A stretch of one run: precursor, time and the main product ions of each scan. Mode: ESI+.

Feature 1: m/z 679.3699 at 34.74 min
398.240 100
661.522 52
623.403 42
662.668 25
177.124 23
184.167 20
669.987 14
491.507 14
621.617 12
651.262 11
656.384 10
505.383 9
633.713 9
509.380 8
477.317 7
479.478 7
448.269 7
421.390 7

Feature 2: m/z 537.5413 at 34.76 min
282.310 100
256.290 41
520.237 12
281.282 11
521.317 8
519.560 5
504.096 4
505.167 2
481.379 2

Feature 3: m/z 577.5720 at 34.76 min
95.086 100
109.102 86
121.103 51
462.939 34
560.542 34
171.851 34
149.133 34
184.918 33
146.175 32
97.102 32
166.967 32
403.791 31
124.884 31
464.371 30
155.870 29
277.208 27

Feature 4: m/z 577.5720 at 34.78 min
559.562 100
560.675 97
296.333 27
517.489 19
282.347 18
436.458 18
265.213 17
569.403 16
313.371 16
297.131 14
295.244 12
433.142 11
547.394 10
568.321 9
477.574 9
473.524 9
283.345 8
542.449 8

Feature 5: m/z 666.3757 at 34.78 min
621.316 100
509.190 40
565.254 14
311.297 13
335.180 11
279.117 9
453.128 7
271.209 6
433.158 4
223.054 3
133.087 3
215.146 3

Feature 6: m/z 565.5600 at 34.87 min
283.262 100
282.339 84
284.249 59
509.250 28
335.214 5
309.367 3
453.217 2

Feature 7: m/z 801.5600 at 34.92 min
219.163 100
784.539 23
728.503 12
203.093 7
783.346 5
560.483 4
504.193 2

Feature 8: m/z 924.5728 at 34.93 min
868.298 100
643.519 99
907.453 68
718.721 64
888.685 53
906.411 49
782.168 45
880.482 41
904.719 36
884.163 34
637.867 31
577.113 30
640.478 29
852.320 27
892.579 25
500.312 22
628.204 21
823.057 19

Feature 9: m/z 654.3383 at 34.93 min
283.266 100
117.056 28
373.179 20
581.248 20
598.232 8
311.298 7
171.103 4
377.198 3
232.844 3
402.787 3
216.055 3
554.295 3
154.916 3
541.997 3
230.125 3
165.908 3
169.117 2
106.047 2

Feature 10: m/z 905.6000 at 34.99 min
905.599 100
624.501 45
623.688 37
846.780 29
556.408 21
625.503 20
887.456 20
788.621 17
489.504 15
539.948 14
551.283 14
852.420 12
845.582 12
833.529 12
651.758 11
790.450 11
447.192 11
865.090 10

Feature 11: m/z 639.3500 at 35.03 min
583.254 100
527.191 33
582.250 21
526.188 15
394.094 11
395.095 8
433.158 6
393.090 5
331.133 4
337.027 3
338.031 3
339.033 3
471.127 2
387.197 2

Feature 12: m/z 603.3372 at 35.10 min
435.174 100
229.005 46
166.024 39
384.193 25
379.111 20
183.044 19
219.176 19
385.196 10
220.180 7
241.159 5
165.031 2
178.025 2

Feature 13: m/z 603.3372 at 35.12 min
545.325 100
435.193 92
544.397 8
384.181 4
321.271 3
320.280 2

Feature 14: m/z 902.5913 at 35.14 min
621.519 100
603.727 49
797.826 29
725.142 24
885.905 16
846.527 12
784.429 12
727.548 11
335.207 9
823.396 9
550.402 7
868.467 7
871.230 6
506.954 6
480.507 5
818.323 5
874.661 5
282.223 3

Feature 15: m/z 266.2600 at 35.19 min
248.249 100
247.265 56
111.148 13
97.099 12
151.157 10
109.129 9
81.113 8
135.126 8
165.174 7
150.198 5
152.164 5
137.148 5
191.225 5
164.191 5
121.126 5
177.222 5
136.159 4
178.163 4

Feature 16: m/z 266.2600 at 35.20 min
248.241 100
247.232 68
97.091 14
149.136 12
111.106 11
81.076 10
109.146 9
151.159 8
150.095 8
123.095 8
165.137 7
163.202 6
164.158 6
121.157 6
152.131 5
178.204 5
166.206 5
177.139 4

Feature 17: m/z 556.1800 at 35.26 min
539.457 100
538.394 61
500.326 32
310.347 21
511.261 17
459.869 11
547.621 9
512.285 7
297.309 6
499.517 5
484.483 5
443.481 5
493.461 4
202.087 4
501.036 4
439.735 4
540.466 3
463.069 3

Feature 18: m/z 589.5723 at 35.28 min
308.252 100
449.516 47
571.594 44
282.339 27
572.639 22
291.299 22
533.385 14
554.577 10
371.323 8
567.042 8
487.453 7
309.274 6
317.118 6
559.167 5
404.353 5
243.285 5
383.217 5
255.107 5

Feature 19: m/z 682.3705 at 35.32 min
581.248 100
637.309 64
525.185 13
283.266 7
619.299 7
311.297 5
393.091 4
507.177 3
264.919 3
337.082 2
146.912 2
250.818 2
619.887 2
338.909 2

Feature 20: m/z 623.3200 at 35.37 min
623.324 100
434.162 26
433.158 14
435.164 10
147.118 3
245.000 3
378.098 3
377.096 2
148.122 2
296.116 2
189.166 2
295.112 2
566.256 1
379.100 1
190.169 1
321.032 1
239.051 1
223.055 1

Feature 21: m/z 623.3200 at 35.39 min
567.302 100
434.185 75
433.163 54
417.183 51
566.342 44
511.241 35
510.222 27
435.211 19
378.119 10
361.125 10
337.225 9
509.302 9
272.193 9
336.201 9
377.112 7
454.197 6
335.204 6
273.211 6

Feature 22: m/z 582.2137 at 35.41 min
526.230 100
371.079 44
525.231 28
519.154 5
565.474 5
355.147 3
470.259 2

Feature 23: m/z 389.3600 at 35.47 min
389.363 100
268.328 16
119.039 11
371.374 8
270.321 3
372.287 2
333.197 2
373.256 2
120.155 1
304.317 1
361.418 1
279.267 1
347.326 1
294.316 1
108.059 1
261.236 1
291.272 1
305.367 1

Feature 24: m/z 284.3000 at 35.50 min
267.251 100
266.228 96
248.214 58
249.230 49
247.249 8
213.175 5
164.167 4
178.171 4
157.173 4
170.115 4
199.143 4
165.179 4
265.252 4
150.088 3
151.132 3
171.187 3
185.133 3
137.167 3

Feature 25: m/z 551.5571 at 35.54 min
270.281 100
495.334 24
533.506 18
433.421 13
542.690 9
492.484 6
479.473 6
283.059 5
247.281 4
495.986 3
295.307 3
493.490 3
270.967 3
453.343 3
519.694 2
491.291 2
417.440 2
312.282 2

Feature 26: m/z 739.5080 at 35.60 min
521.383 100
219.174 56
303.134 12
721.560 9
203.212 5
549.315 5
683.494 5
388.198 4
170.098 3
548.338 2
522.364 2

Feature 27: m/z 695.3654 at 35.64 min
311.288 100
637.546 46
677.360 30
519.370 19
678.550 18
583.382 15
636.178 13
639.386 13
668.954 10
414.174 10
622.348 9
439.304 9
621.348 9
506.519 9
586.573 8
326.168 8
611.505 8
360.425 7

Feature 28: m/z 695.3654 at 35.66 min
311.292 100
677.658 60
637.335 46
678.608 43
639.429 39
659.620 23
438.356 21
610.540 18
622.447 17
443.834 16
549.359 15
575.958 13
677.021 13
406.941 12
566.569 12
649.496 11
551.658 10
527.700 10

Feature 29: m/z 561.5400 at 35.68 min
543.455 100
544.470 76
280.234 38
550.229 38
282.272 32
461.461 18
531.324 15
505.126 15
255.283 14
475.774 13
526.606 13
515.668 12
408.841 10
270.280 10
251.257 10
498.422 10
417.402 10
545.313 10

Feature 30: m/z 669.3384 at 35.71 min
613.275 100
369.187 93
669.338 55
557.212 46
313.123 26
181.028 15
283.112 11
245.096 9
624.327 5
383.202 3
339.175 3
501.148 3
353.191 2

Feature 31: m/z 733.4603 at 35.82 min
698.478 100
604.309 49
642.399 35
716.403 32
548.334 31
660.425 16
697.473 12
586.206 8
677.410 7
715.197 7
191.223 6
184.026 6
691.641 4
451.148 4
477.274 3
670.573 3
510.437 3
724.798 3

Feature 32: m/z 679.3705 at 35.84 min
621.576 100
661.543 54
670.173 33
183.874 32
455.549 31
549.522 26
263.225 25
460.712 22
619.493 18
616.617 17
531.414 13
473.452 13
591.717 13
505.061 12
623.304 12
589.989 12
398.326 11
662.586 11

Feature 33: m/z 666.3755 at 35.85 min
621.317 100
509.190 38
565.254 16
335.181 11
279.117 8
271.208 6
453.127 6
433.158 5
223.054 3
215.145 3

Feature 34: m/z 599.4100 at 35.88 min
220.180 100
219.176 96
221.183 36
183.152 11
120.983 9
179.050 9
543.203 8
178.041 5
264.091 5
208.051 5
454.496 5
460.071 4
379.087 4
283.084 4
226.762 4
162.849 3
98.058 3

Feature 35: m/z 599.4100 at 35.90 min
220.121 100
219.128 83
221.136 38
582.277 33
581.298 8
526.336 7
543.316 6
599.409 3
525.405 2

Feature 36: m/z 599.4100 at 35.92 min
220.183 100
219.166 93
221.184 47
582.421 30
526.332 10
581.779 9
543.326 6
580.816 4
525.425 3
203.196 2

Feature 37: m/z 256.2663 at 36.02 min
102.053 100
116.120 55
200.165 41
172.093 40
186.192 36
239.145 34
238.114 33
149.094 30
237.219 20
159.046 20
192.207 19
74.109 18
180.170 17
201.118 14
219.240 14
213.083 12
166.055 11
183.952 11

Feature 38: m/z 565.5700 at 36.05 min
509.245 100
282.289 37
284.322 20
335.150 16
271.258 10
283.297 9
548.401 6
453.263 6
279.173 6
241.291 4
215.183 4
547.490 3
377.210 2
510.425 2

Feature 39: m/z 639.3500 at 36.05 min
583.254 100
527.191 23
582.252 20
526.189 11
394.093 10
395.095 8
393.091 5
433.158 4
337.028 4
331.134 3
339.033 2
338.029 2

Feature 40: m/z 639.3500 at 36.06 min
583.320 100
582.364 25
622.419 14
433.230 6
584.288 3
527.385 3
581.395 2

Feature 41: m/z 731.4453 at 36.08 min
714.448 100
658.349 23
675.550 19
619.293 7
311.316 6
602.625 5
719.564 3
295.135 2
475.693 2
513.222 2

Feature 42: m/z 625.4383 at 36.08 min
219.176 100
435.160 35
436.169 34
117.011 25
283.264 17
296.792 16
540.915 15
406.180 15
523.530 14
197.894 13
288.316 13
471.101 13
620.613 12
453.363 12
119.032 12
352.677 12
508.650 12

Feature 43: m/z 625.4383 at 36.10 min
569.396 100
219.143 80
419.220 46
568.632 37
607.532 35
407.281 28
418.202 24
417.444 22
616.461 19
608.622 18
513.280 18
580.484 18
406.382 17
512.304 16
613.870 16
572.159 15
567.264 15
428.873 14

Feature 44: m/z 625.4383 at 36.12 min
219.216 100
569.333 96
407.292 43
419.263 41
418.191 41
607.750 37
616.327 27
568.383 27
607.098 23
521.477 22
435.169 20
417.243 19
406.299 16
513.341 16
608.509 16
283.276 12
512.387 12
436.277 12

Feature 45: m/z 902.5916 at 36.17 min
603.689 100
884.734 32
602.958 27
621.494 24
604.549 17
893.868 16
246.771 16
801.372 16
885.776 15
757.874 13
464.514 13
839.536 11
561.900 10
846.695 10
870.492 9
684.498 9
867.663 9
747.299 9

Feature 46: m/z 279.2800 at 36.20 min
223.054 100
262.228 13
109.103 12
261.260 12
149.133 10
106.110 8
171.868 7
143.901 7
268.868 6

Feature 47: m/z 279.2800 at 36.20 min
223.021 100
205.145 72
245.291 64
263.295 59
262.310 54
215.110 31
149.069 25
167.210 19
251.229 18
187.105 15
243.248 15
109.130 15
191.154 13
135.127 12
147.194 12
244.293 11
153.115 9
165.139 9

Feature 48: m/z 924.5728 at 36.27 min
907.092 100
706.252 79
643.234 76
507.419 46
864.868 40
655.618 38
667.024 32
880.492 31
463.195 27
467.219 27
489.347 26
487.275 21
764.426 21
690.505 20
730.724 20
550.670 18
345.314 18
836.801 16

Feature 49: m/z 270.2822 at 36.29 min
130.155 100
102.127 79
153.136 55
214.238 54
111.113 48
172.151 39
179.169 36
86.109 30
228.282 21
144.115 19

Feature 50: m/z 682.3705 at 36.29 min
581.244 100
637.299 56
525.181 17
353.190 12
311.297 5
427.187 3
151.137 2
531.260 2
183.178 2

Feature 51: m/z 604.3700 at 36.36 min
604.368 100
166.024 40
385.196 17
220.180 16
219.176 15
386.199 12
384.193 8
167.028 8
221.183 5
168.028 3
242.163 2
241.158 2
178.025 1

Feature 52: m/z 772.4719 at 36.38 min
754.715 100
755.566 62
737.694 28
742.459 21
716.593 18
308.285 18
544.454 13
265.098 12
488.282 12
516.338 12
520.282 11
714.448 11
494.321 11
596.279 11
752.706 11
582.307 11
502.030 10
727.408 10

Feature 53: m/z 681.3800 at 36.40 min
636.429 100
622.401 60
664.514 22
312.354 19
663.493 18
463.414 14
673.060 13
646.111 10
195.034 9
621.405 8
652.511 7
635.459 7
414.348 6
566.493 5
625.357 5
438.512 5
506.512 5
249.208 5

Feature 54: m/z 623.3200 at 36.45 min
567.293 100
434.203 65
417.201 48
433.181 42
511.240 39
566.351 36
510.237 28
435.195 19
336.280 10
337.221 10
377.172 9
272.288 8
378.122 7
335.251 7
271.195 6
454.211 6
361.110 6
242.261 6

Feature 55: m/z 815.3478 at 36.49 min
194.988 100
797.244 10
797.935 10
630.706 7
219.167 6
640.420 4
559.570 4
572.643 3
798.852 3
770.292 3
531.524 3
312.364 3
564.388 3
771.393 3
759.623 3
753.521 2
470.444 2
513.829 2

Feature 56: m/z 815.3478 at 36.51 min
194.951 100
797.895 14
770.430 6
758.490 6
798.664 5
759.516 5
640.524 4
800.057 4
533.725 3
686.452 3
311.380 3
639.409 3
587.602 3
658.652 3
215.113 3
630.434 3
742.592 3
596.449 3

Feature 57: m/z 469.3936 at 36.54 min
397.343 100
451.399 45
413.087 13
379.351 11
325.264 8
452.268 2
415.316 2
398.153 2

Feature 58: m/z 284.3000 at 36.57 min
267.287 100
266.253 67
249.260 55
248.269 35
265.175 5
185.172 4
213.269 4
129.069 4
200.236 3
186.217 3
102.069 3
227.260 3
164.114 3
184.189 2
171.200 2
250.072 2
111.145 2

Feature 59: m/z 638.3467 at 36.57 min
582.249 100
526.187 65
393.090 40
337.027 34
394.094 32
353.191 28
525.183 21
354.195 19
165.033 19
338.030 19
581.241 15
147.118 10
469.121 10
470.125 9
297.129 8
148.122 5
298.132 5
241.065 4

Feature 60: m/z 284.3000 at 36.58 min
267.282 100
266.292 74
249.260 57
248.275 32
265.242 4
150.136 4
114.127 4
111.141 3
97.119 3
136.151 3
184.202 2
268.176 2
179.983 2
142.148 2
153.193 2
178.195 2

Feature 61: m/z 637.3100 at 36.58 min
581.248 100
637.302 26
525.185 21
393.091 8
353.191 7
337.027 2

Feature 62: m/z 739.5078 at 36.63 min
521.376 100
219.136 30
303.184 16
721.646 6
522.413 3
683.622 3
203.148 2

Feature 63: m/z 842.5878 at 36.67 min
560.982 100
596.467 95
784.650 85
822.509 81
585.345 78
724.460 73
522.573 68
559.560 66
807.635 64
799.651 64
562.367 63
744.171 62
786.614 61
549.791 59
570.545 59
809.297 58
735.790 57
509.556 52

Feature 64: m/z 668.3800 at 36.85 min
623.323 100
511.196 25
510.194 14
567.260 12
622.319 11
336.183 5
433.158 4
566.259 4
455.132 4
279.117 4
280.120 4
509.191 3
335.181 3
639.326 3
272.212 3
454.131 3
337.187 3
271.208 2

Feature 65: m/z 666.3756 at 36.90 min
621.316 100
509.190 38
565.254 16
335.180 11
279.117 8
453.127 7
271.208 7
433.158 5
223.054 3
215.145 3

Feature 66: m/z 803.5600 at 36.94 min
219.121 100
220.137 89
786.429 66
221.178 30
730.541 21
729.594 15
706.446 12
203.129 10
747.222 8
204.149 7
758.583 7
719.235 6
585.416 6
205.917 6
768.515 6
785.291 5
467.011 5
560.779 5

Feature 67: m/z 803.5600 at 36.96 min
219.130 100
220.101 92
786.609 44
785.660 39
221.187 28
730.455 20
546.554 14
204.083 10
203.189 10
729.360 9
718.514 8
743.900 7
788.087 6
510.807 5
505.493 5
674.088 5
728.010 4
618.454 4

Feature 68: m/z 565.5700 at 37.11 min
509.184 100
282.233 29
284.275 18
335.114 15
271.139 12
453.160 10
279.035 7
241.149 5
215.077 5
283.334 4
547.486 3
281.288 3
510.312 2

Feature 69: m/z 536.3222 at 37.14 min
314.306 100
296.284 35
519.106 21
503.161 7
281.064 6
222.987 4
284.053 3
240.976 2
240.182 2

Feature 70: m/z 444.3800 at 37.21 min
399.373 100
381.299 48
427.301 46
311.337 46
221.186 22
426.309 21
429.006 20
388.190 19
384.323 14
389.228 10
164.016 8
325.250 8
408.501 7
288.273 6
283.338 6
400.477 6
304.272 5
298.276 5

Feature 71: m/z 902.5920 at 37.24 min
885.759 100
603.694 49
884.650 13
311.249 11
621.400 8
715.530 7
842.518 7
893.314 6
610.490 5
633.575 5
780.637 5
873.464 5
577.700 5
624.281 4
528.359 4
316.775 4
309.248 4
485.281 4

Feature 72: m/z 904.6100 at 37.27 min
887.771 100
612.713 29
886.997 22
487.819 20
886.236 16
821.300 15
469.522 13
698.518 12
605.786 12
353.406 12
743.593 11
604.802 11
311.228 11
843.711 11
734.416 10
603.571 10
577.729 10
848.637 9

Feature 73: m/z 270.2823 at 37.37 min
228.159 100
158.165 96
252.289 69
253.268 53
102.141 32
216.262 29
88.098 24
213.070 17
144.175 15
84.975 14
224.186 10
251.181 9
242.185 9
177.085 7
198.216 7
135.087 7
208.204 7
159.075 5

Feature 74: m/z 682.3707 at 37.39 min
581.246 100
637.301 57
525.182 16
133.087 11
353.190 10
393.093 5
177.113 4
338.699 4
149.913 3
622.605 3
214.794 3
471.103 3
375.209 3
521.967 3
629.516 3
331.822 3
568.775 3
396.954 3

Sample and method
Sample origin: Mus musculus
Instrument: LTQ Orbitrap Velos
Preparation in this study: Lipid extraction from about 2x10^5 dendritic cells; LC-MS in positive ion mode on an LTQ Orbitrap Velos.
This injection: time: 0 h; material: dendritic cells; treatment: untreated; method: lipidomics, positive mode, LTQ Orbitrap Velos
Data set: Mouse dendritic cell lipidome response to wild-type West Nile virus (WNV-NY)
